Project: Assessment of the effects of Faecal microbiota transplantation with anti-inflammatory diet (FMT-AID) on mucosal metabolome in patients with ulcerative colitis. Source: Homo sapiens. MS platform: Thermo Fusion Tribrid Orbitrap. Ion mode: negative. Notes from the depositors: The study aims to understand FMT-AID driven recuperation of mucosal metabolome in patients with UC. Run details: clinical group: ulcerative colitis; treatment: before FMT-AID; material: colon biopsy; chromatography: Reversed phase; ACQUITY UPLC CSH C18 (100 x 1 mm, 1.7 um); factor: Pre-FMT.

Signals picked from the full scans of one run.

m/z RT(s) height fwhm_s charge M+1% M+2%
174.9308 808 7.5e3 32 - - -
128.0716 808 6.5e3 14 - - -
166.9985 809 6.1e3 20 - - -
174.9606 811 8.7e3 29 - - -
273.0019 811 6.9e3 30 - - -
289.9370 813 6.9e3 23 - - -
167.0349 813 6.3e3 16 - - -
183.9132 813 6.2e3 22 - - -
112.9989 818 1.9e4 18 - - -
452.8625 818 6.4e3 30 - - -
197.0820 818 6.2e3 12 - - -
196.9854 820 9.2e3 12 - - -
112.9989 825 2.2e4 9 - - -
336.8560 825 6.9e3 29 - - -
301.9184 827 6.8e3 20 - - -
